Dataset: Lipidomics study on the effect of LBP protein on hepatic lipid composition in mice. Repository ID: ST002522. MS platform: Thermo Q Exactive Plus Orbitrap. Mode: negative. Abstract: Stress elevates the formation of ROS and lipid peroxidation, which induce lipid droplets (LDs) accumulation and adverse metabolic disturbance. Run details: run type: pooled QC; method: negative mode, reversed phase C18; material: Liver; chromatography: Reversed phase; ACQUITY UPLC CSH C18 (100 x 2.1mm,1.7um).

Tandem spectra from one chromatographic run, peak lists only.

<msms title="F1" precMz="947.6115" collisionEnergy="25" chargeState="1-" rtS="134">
<masses>113.0672 196.0378 214.0485 255.2328 301.2186 452.2784</masses>
<heights>11 62 17 674 15 999</heights>
</msms>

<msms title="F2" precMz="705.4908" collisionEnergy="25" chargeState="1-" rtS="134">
<masses>227.2089 227.2319 229.1956 283.2428 301.2251 303.2322 327.2332 328.2375 377.2519 705.4922</masses>
<heights>20 29 14 118 26 104 293 17 16 999</heights>
</msms>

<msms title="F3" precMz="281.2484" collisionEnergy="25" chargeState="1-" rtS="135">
<masses>110.9369 281.2484</masses>
<heights>6 999</heights>
</msms>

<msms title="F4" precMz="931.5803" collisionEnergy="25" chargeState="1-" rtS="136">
<masses>85.0520 113.0669 140.0112 150.8537 196.0373 214.0480 255.2327 281.2485 281.2762 281.2848 295.2271 301.2177 427.7555 436.2853 452.2781 478.2937 478.3742 478.8616</masses>
<heights>13 12 18 12 130 36 688 853 14 21 19 46 13 60 937 999 29 14</heights>
</msms>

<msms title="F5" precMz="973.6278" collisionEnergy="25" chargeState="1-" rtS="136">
<masses>78.9579 140.0108 196.0377 214.0486 255.2327 281.2484 281.2849 301.2215 452.2057 452.2780 478.2939</masses>
<heights>11 11 85 22 176 779 14 19 13 233 999</heights>
</msms>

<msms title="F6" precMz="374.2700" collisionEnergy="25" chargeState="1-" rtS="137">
<masses>88.0393 99.9245 168.0313 197.2054 228.1323 228.1548 232.9508 269.7418 279.7486 301.2090 374.2701</masses>
<heights>893 25 22 20 24 27 22 28 22 24 999</heights>
</msms>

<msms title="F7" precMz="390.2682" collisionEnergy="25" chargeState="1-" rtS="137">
<masses>86.9619 279.8148 301.2097 390.2686</masses>
<heights>11 12 41 999</heights>
</msms>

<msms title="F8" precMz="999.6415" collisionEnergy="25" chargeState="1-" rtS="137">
<masses>78.9582 89.8767 196.0372 227.0351 227.0622 255.2322 281.2486 301.2050 301.2390 307.2640 436.2831 452.2785 478.2944 478.3736 504.3075 846.8190</masses>
<heights>17 16 62 43 31 56 692 23 37 40 26 70 999 36 33 20</heights>
</msms>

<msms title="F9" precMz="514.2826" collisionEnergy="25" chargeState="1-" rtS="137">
<masses>108.0372 220.9604 301.2328 325.2748 514.2841</masses>
<heights>18 24 21 26 999</heights>
</msms>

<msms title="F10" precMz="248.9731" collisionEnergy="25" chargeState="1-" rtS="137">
<masses>248.9730 249.0351 249.1483 249.1842</masses>
<heights>999 12 10 7</heights>
</msms>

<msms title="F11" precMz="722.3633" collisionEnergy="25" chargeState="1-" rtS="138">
<masses>90.9939 196.0382 226.9979 281.2483 301.2237 304.0443 478.2934 503.7355</masses>
<heights>52 122 121 815 108 65 999 65</heights>
</msms>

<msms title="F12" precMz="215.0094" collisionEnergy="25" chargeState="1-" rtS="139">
<masses>214.9607 215.0093 215.0485 215.0581 215.1277</masses>
<heights>5 999 6 9 8</heights>
</msms>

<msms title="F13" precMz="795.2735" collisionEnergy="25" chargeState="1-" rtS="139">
<masses>100.9325 106.8503 115.9197 158.9745 301.2356 402.2742 426.1024</masses>
<heights>92 56 999 706 138 56 68</heights>
</msms>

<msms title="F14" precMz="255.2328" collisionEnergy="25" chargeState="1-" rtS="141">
<masses>255.1257 255.1614 255.1987 255.2327</masses>
<heights>29 61 54 999</heights>
</msms>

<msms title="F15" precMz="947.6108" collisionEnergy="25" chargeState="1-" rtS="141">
<masses>133.0414 144.8912 148.9395 153.9346 178.0647 186.0101 196.0382 214.0493 227.7771 255.2327 278.7968 281.0553 418.1364 452.2791 474.4880</masses>
<heights>33 27 28 29 37 32 97 29 54 686 28 31 32 999 38</heights>
</msms>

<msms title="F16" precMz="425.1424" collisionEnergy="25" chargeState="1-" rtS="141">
<masses>99.9247 100.9328 115.9198 116.9276 164.0709 239.0024 253.2172 301.2319 369.8739 407.1301 425.1409</masses>
<heights>999 99 933 362 117 56 330 193 49 61 411</heights>
</msms>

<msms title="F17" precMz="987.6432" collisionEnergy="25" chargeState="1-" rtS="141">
<masses>168.0441 196.0371 279.0897 281.2490 369.7516 478.2946 530.9266 619.7785</masses>
<heights>51 55 55 782 47 999 47 49</heights>
</msms>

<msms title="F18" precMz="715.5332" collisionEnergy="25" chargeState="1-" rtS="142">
<masses>279.2328 280.2356 301.2272 715.5355</masses>
<heights>999 50 11 72</heights>
</msms>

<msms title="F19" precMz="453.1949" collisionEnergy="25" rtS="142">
<masses>99.9247 100.9250 100.9328 115.9197 116.9276 117.9354 118.9354 140.0112 154.9433 172.9541 196.0373 197.0403 214.0486 255.2329 256.2361 279.2325 280.2364 281.2397 379.1577 407.2799 435.1856 453.1969</masses>
<heights>71 13 26 209 199 43 22 13 12 284 101 33 22 338 999 27 16 17 13 16 11 69</heights>
</msms>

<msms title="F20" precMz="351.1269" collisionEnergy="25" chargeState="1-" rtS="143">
<masses>88.0392 89.0425 99.9247 100.9324 115.9197 116.9275 117.9350 199.9772 200.9867 292.8589 294.0558 301.2294 307.1356 329.0903 333.1158 339.1271 347.0950 351.1267</masses>
<heights>97 14 286 22 150 358 11 9 12 7 11 11 37 7 25 25 28 999</heights>
</msms>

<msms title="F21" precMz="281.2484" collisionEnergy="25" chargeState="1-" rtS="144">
<masses>229.2450 281.2484</masses>
<heights>31 999</heights>
</msms>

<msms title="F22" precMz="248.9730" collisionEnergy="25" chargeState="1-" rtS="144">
<masses>112.9842 248.9730</masses>
<heights>12 999</heights>
</msms>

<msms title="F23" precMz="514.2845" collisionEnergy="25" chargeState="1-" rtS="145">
<masses>110.9346 227.1844 259.2348 301.2206 352.2162 371.9085 514.2835</masses>
<heights>21 45 21 44 25 23 999</heights>
</msms>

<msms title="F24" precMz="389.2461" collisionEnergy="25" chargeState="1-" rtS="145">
<masses>98.0640 102.0550 174.9558 301.2316</masses>
<heights>335 803 328 999</heights>
</msms>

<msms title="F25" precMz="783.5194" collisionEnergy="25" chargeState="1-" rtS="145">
<masses>155.8232 193.1018 193.9212 193.9991 259.1181 275.9857 279.2327 280.2363 301.2270 324.7751 436.6594 499.5477 643.2458 715.5364</masses>
<heights>30 32 29 27 28 31 999 38 35 34 37 31 30 256</heights>
</msms>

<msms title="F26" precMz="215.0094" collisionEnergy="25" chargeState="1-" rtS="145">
<masses>214.9610 214.9702 215.0093 215.0580 215.1285</masses>
<heights>7 6 999 7 8</heights>
</msms>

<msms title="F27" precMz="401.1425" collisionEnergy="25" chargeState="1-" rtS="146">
<masses>99.9247 100.9325 115.9197 116.9275 127.9565 142.9434 171.9459 212.9857 235.0073 252.0089 253.0171 266.0247 292.0396 293.0477 306.0569 314.0623 332.0722 357.1532 379.1000 383.1316 397.1112 401.1425</masses>
<heights>999 84 535 474 21 27 20 23 37 19 87 47 38 38 23 20 29 24 20 88 119 762</heights>
</msms>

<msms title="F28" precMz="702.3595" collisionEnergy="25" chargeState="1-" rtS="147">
<masses>89.9627 99.9247 100.9322 106.8705 112.9841 115.9195 116.9277 171.9464 253.0170 266.0246 284.1989 293.0495 301.2255 379.0979 383.1293 397.1108 401.1422 415.1208 443.3134 520.2418 638.1951 656.4236</masses>
<heights>17 393 25 18 24 240 161 22 63 36 18 26 17 19 72 78 999 67 19 21 21 31</heights>
</msms>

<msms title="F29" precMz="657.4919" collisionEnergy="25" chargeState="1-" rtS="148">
<masses>110.9296 214.0193 214.0488 227.2039 230.2373 264.2671 279.2326 280.2361 301.2080 377.2516 657.4933</masses>
<heights>11 11 12 31 13 12 632 22 16 16 999</heights>
</msms>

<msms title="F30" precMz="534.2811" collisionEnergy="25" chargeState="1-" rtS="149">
<masses>168.0441 177.9559 196.0373 227.2302 269.2484 277.1238 301.2206 360.3332 460.9481 466.2938 486.3939</masses>
<heights>27 31 96 76 982 63 66 28 28 999 28</heights>
</msms>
